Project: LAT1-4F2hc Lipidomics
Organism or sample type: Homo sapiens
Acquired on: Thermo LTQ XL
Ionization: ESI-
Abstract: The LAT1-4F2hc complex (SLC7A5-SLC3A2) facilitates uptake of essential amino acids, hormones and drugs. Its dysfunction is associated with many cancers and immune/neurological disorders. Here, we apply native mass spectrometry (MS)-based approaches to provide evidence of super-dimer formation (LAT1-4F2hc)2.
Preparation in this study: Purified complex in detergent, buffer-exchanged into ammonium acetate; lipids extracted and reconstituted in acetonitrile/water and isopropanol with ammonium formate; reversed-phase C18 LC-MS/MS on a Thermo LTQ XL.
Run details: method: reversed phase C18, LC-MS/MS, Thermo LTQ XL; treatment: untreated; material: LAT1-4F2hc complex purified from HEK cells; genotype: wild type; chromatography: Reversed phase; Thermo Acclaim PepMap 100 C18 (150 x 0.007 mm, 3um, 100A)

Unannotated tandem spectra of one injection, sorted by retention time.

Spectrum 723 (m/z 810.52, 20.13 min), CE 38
281.28;6 / 742.48;100

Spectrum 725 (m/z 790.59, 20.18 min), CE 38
730.52;100

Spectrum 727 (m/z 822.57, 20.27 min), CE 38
281.29;3 / 377.32;16 / 378.32;3 / 405.40;2 / 539.38;5 / 772.52;100

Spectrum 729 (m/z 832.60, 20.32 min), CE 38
772.53;100

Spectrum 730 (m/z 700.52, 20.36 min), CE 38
253.25;8 / 281.28;100 / 418.34;4 / 436.33;20 / 464.36;2

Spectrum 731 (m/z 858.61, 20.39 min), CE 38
798.52;100

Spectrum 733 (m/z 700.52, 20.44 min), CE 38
253.24;13 / 281.30;100 / 418.33;4 / 436.34;21 / 464.38;4

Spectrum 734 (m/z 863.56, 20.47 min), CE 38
241.01;5 / 281.29;28 / 283.27;91 / 284.28;3 / 297.13;16 / 315.09;3 / 417.25;9 / 419.25;63 / 420.33;2 / 437.32;3 / 553.33;3 / 579.35;21 / 581.33;100 / 582.35;5 / 597.33;3 / 599.38;22 / 794.34;9 / 795.39;3

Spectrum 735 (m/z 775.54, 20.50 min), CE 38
281.28;100 / 283.27;94 / 309.30;4 / 417.26;7 / 419.25;7 / 491.29;10 / 493.28;9 / 509.30;2 / 511.39;3

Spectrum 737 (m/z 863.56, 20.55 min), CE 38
241.09;4 / 281.27;29 / 283.29;91 / 284.38;4 / 297.05;15 / 315.08;3 / 417.25;9 / 419.26;60 / 437.32;3 / 553.29;3 / 579.34;22 / 581.35;100 / 582.36;5 / 597.42;2 / 599.37;23 / 794.44;8 / 795.47;6

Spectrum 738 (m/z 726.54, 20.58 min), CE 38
279.27;5 / 281.28;100 / 307.30;13 / 436.35;3 / 444.35;5 / 462.36;21

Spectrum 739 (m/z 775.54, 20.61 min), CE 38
255.36;2 / 281.30;100 / 283.27;77 / 309.34;6 / 417.26;4 / 419.26;15 / 491.32;5 / 493.29;10 / 511.33;10

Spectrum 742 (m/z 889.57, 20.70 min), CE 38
281.28;19 / 283.29;84 / 284.29;6 / 297.06;19 / 307.29;39 / 308.41;3 / 309.36;16 / 315.13;3 / 417.26;13 / 419.26;61 / 420.36;5 / 437.39;3 / 443.20;8 / 445.34;5 / 579.36;22 / 581.34;100 / 582.37;10 / 597.38;5 / 599.37;24 / 600.51;3 / 605.33;20 / 606.53;2 / 607.42;10 / 623.39;2 / 625.24;3 / 820.38;2

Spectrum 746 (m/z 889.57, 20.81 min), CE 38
281.29;6 / 283.31;80 / 284.40;5 / 297.05;16 / 307.30;37 / 308.33;2 / 309.35;5 / 315.11;3 / 417.27;5 / 419.28;63 / 420.35;4 / 437.28;3 / 443.24;7 / 445.41;2 / 579.35;7 / 581.35;100 / 582.34;8 / 599.38;25 / 600.51;2 / 605.35;21 / 607.39;3 / 623.37;3 / 820.36;3

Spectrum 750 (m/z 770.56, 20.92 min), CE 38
253.26;6 / 281.28;100 / 283.31;22 / 307.29;71 / 309.32;80 / 337.36;6 / 478.33;5 / 480.33;10 / 506.35;14 / 701.74;4 / 702.59;5

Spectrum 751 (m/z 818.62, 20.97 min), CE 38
757.98;11 / 758.61;100

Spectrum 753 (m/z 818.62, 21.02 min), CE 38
758.55;100

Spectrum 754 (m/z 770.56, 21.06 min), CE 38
253.26;4 / 279.29;5 / 281.27;46 / 283.31;29 / 307.28;100 / 309.31;39 / 311.40;2 / 337.35;3 / 478.29;2 / 480.33;13 / 506.32;6 / 701.57;4 / 702.55;6

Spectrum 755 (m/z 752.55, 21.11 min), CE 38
261.28;2 / 305.29;100 / 446.36;6 / 464.37;35

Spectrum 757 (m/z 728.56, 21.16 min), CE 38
281.29;100 / 309.31;50 / 436.34;8 / 446.35;5 / 464.35;23

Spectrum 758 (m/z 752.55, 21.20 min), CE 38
305.29;100 / 307.27;2 / 446.36;6 / 464.43;36

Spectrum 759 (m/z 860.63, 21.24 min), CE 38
281.28;2 / 799.74;29 / 800.60;100 / 801.48;2

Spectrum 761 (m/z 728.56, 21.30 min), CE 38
281.26;100 / 309.33;20 / 436.33;3 / 446.35;5 / 464.37;22

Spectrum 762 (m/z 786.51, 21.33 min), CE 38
281.30;34 / 309.33;5 / 339.26;2 / 464.40;6 / 728.52;100

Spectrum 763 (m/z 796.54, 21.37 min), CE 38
281.31;4 / 728.54;100

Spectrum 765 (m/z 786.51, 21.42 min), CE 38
281.28;33 / 309.35;6 / 339.31;2 / 464.38;6 / 728.52;100

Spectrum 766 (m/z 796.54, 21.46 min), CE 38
281.31;4 / 728.52;100

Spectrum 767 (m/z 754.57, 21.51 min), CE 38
253.25;4 / 279.35;3 / 281.29;19 / 305.30;3 / 307.30;100 / 309.33;34 / 335.35;79 / 418.34;2 / 436.32;12 / 446.36;4 / 462.35;6 / 464.38;23 / 490.38;5

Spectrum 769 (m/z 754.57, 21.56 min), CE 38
253.25;2 / 279.29;3 / 281.29;10 / 307.30;100 / 309.33;19 / 335.36;47 / 436.33;7 / 446.37;4 / 462.38;4 / 464.37;23 / 490.38;2

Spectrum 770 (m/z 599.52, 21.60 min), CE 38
219.02;10 / 247.39;10 / 329.19;11 / 344.96;22 / 349.31;10 / 402.23;11 / 463.27;30 / 471.44;13 / 515.68;9 / 523.36;11 / 525.88;11 / 527.68;10 / 530.70;16 / 531.56;27 / 537.68;16 / 539.25;33 / 540.03;11 / 545.66;17 / 553.43;23 / 554.70;28 / 555.72;97 / 563.58;100 / 571.63;34 / 580.68;22 / 581.44;47 / 582.30;12 / 583.36;100 / 584.39;36

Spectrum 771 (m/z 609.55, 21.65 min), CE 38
563.60;100

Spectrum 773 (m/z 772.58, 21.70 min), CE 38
253.27;7 / 281.27;100 / 283.33;10 / 309.32;32 / 311.33;45 / 337.37;2 / 339.36;5 / 403.34;4 / 480.32;4 / 508.36;15 / 685.48;11

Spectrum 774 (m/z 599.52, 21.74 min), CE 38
219.19;7 / 345.12;8 / 387.09;7 / 462.83;30 / 463.52;100 / 471.24;11 / 480.55;6 / 499.55;6 / 513.12;6 / 519.15;5 / 530.96;81 / 531.83;10 / 539.06;21 / 539.77;10 / 542.70;8 / 545.76;10 / 553.27;19 / 555.02;18 / 555.63;37 / 556.60;8 / 558.52;7 / 561.34;7 / 563.58;25 / 579.17;14 / 581.30;56 / 582.37;20 / 583.44;58 / 584.39;18

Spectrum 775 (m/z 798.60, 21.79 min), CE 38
253.29;8 / 281.33;100 / 283.32;10 / 307.23;6 / 309.34;20 / 335.37;45 / 337.35;87 / 365.40;8 / 403.39;3 / 405.36;2 / 406.35;2 / 478.30;4 / 480.43;3 / 533.84;5 / 534.56;11 / 562.49;3 / 710.57;3 / 711.60;10 / 729.03;8 / 729.77;26 / 730.62;39

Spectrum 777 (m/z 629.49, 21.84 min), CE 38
210.91;9 / 356.87;10 / 375.47;13 / 393.29;10 / 482.38;28 / 492.61;58 / 501.01;9 / 541.73;8 / 560.71;62 / 561.45;8 / 566.02;16 / 567.77;16 / 569.51;22 / 573.55;8 / 583.32;28 / 584.35;15 / 585.41;48 / 586.52;9 / 592.82;16 / 593.57;28 / 597.75;9 / 600.72;8 / 601.84;12 / 609.04;11 / 611.39;100 / 612.73;21 / 613.60;35 / 629.48;10

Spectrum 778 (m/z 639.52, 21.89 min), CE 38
502.52;9 / 505.35;3 / 506.52;2 / 507.51;2 / 531.10;16 / 559.04;3 / 570.17;3 / 570.88;12 / 571.79;2 / 578.99;6 / 592.60;100 / 593.64;79 / 595.70;10 / 596.57;3 / 597.43;2 / 599.03;3 / 601.57;3 / 602.49;3 / 603.52;5 / 609.61;3 / 618.90;4 / 620.83;5 / 621.60;4 / 623.46;7

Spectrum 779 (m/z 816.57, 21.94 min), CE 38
281.29;3 / 311.33;7 / 417.26;3 / 419.29;3 / 447.37;16 / 465.37;5 / 475.35;3 / 729.47;100

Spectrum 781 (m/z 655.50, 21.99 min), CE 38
267.25;6 / 309.36;24 / 310.35;5 / 327.33;2 / 337.29;4 / 338.43;2 / 339.48;2 / 350.40;2 / 354.59;13 / 355.40;100 / 356.45;20 / 383.41;5 / 398.37;18 / 399.40;4 / 410.42;24 / 411.44;5 / 618.58;5 / 619.53;2 / 636.64;8 / 637.63;4

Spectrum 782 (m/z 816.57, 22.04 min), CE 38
281.36;3 / 311.32;7 / 339.42;2 / 417.33;3 / 419.27;2 / 447.30;14 / 465.34;5 / 475.34;5 / 729.46;100 / 756.60;2

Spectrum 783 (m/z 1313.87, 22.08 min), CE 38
369.37;9 / 643.53;9 / 661.57;13 / 679.56;12 / 823.47;33 / 841.54;17 / 879.48;5 / 953.65;3 / 955.61;6 / 971.60;9 / 985.48;8 / 989.61;16 / 1043.63;6 / 1059.62;9 / 1117.62;24 / 1133.64;100 / 1135.67;7 / 1151.14;5 / 1151.74;57 / 1281.85;5 / 1295.69;2 / 1297.71;54

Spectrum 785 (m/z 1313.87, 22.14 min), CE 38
369.47;8 / 499.35;2 / 643.53;9 / 661.49;12 / 679.47;11 / 805.43;3 / 823.49;29 / 841.48;20 / 879.49;5 / 953.77;2 / 955.69;6 / 971.58;9 / 985.60;8 / 989.78;15 / 1043.56;5 / 1059.59;8 / 1117.63;24 / 1133.64;100 / 1135.76;8 / 1151.69;65 / 1281.83;6 / 1295.59;2 / 1297.70;56

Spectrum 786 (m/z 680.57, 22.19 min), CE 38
381.26;14 / 383.51;8 / 408.54;8 / 544.71;7 / 559.24;6 / 562.64;5 / 564.52;12 / 587.07;7 / 599.52;6 / 600.60;5 / 611.65;6 / 612.56;14 / 617.69;6 / 619.90;8 / 630.52;6 / 631.62;64 / 632.58;12 / 634.58;26 / 635.63;8 / 636.54;9 / 637.75;7 / 641.47;5 / 642.85;5 / 644.59;100 / 650.64;23 / 661.55;13 / 662.50;17 / 663.67;8

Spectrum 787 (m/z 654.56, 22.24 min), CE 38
267.31;6 / 309.45;37 / 337.51;7 / 350.39;2 / 354.57;13 / 355.47;100 / 369.49;7 / 382.55;5 / 383.44;27 / 398.49;23 / 410.50;26 / 426.51;4 / 438.56;3 / 609.69;2 / 610.46;3 / 611.18;2 / 618.67;17 / 635.30;2 / 636.64;14

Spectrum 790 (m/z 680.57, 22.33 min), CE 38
321.27;13 / 382.57;19 / 383.45;12 / 396.85;10 / 408.33;10 / 411.74;15 / 559.27;14 / 560.54;15 / 564.61;11 / 595.78;10 / 599.50;16 / 607.82;12 / 612.03;27 / 612.67;12 / 619.88;25 / 631.73;75 / 632.67;24 / 633.85;38 / 634.71;27 / 635.69;26 / 636.59;21 / 637.52;12 / 642.98;13 / 644.04;19 / 644.70;100 / 650.66;34 / 661.43;42 / 662.63;39

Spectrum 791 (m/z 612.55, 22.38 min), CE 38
270.48;8 / 283.18;7 / 324.73;7 / 387.41;8 / 476.67;14 / 491.56;8 / 500.86;7 / 518.84;7 / 525.19;7 / 539.89;8 / 544.33;100 / 544.97;12 / 551.82;12 / 552.50;12 / 554.33;8 / 566.67;17 / 568.02;14 / 568.79;27 / 569.53;22 / 571.79;11 / 574.03;13 / 576.46;23 / 585.59;9 / 593.30;20 / 594.30;34 / 595.18;8 / 596.19;48 / 597.39;26

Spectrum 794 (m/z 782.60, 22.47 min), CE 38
253.25;16 / 281.28;58 / 309.40;3 / 335.35;100 / 337.36;48 / 363.39;10 / 446.42;3 / 462.37;7 / 464.37;18 / 500.40;4 / 518.42;16 / 546.43;7

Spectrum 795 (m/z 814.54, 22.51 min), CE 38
281.29;12 / 309.34;12 / 337.35;18 / 436.35;2 / 492.41;2 / 727.56;3 / 756.53;100

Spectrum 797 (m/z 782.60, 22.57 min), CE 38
253.25;9 / 281.28;23 / 307.31;4 / 335.36;100 / 337.35;29 / 363.38;5 / 446.33;3 / 462.32;4 / 464.37;17 / 518.43;6 / 546.46;4

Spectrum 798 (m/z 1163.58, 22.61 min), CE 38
803.47;4 / 821.43;25 / 822.45;6 / 839.47;17 / 840.56;5 / 909.54;2 / 983.50;100 / 984.54;26 / 1001.52;64 / 1002.62;17 / 1145.48;2

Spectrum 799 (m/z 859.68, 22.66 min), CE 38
281.29;2 / 799.18;19 / 799.78;100 / 800.72;7 / 801.62;4

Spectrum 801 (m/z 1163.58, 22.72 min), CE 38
803.44;5 / 821.44;24 / 822.56;5 / 839.46;18 / 840.52;4 / 983.54;100 / 984.65;20 / 1001.49;62 / 1002.54;14
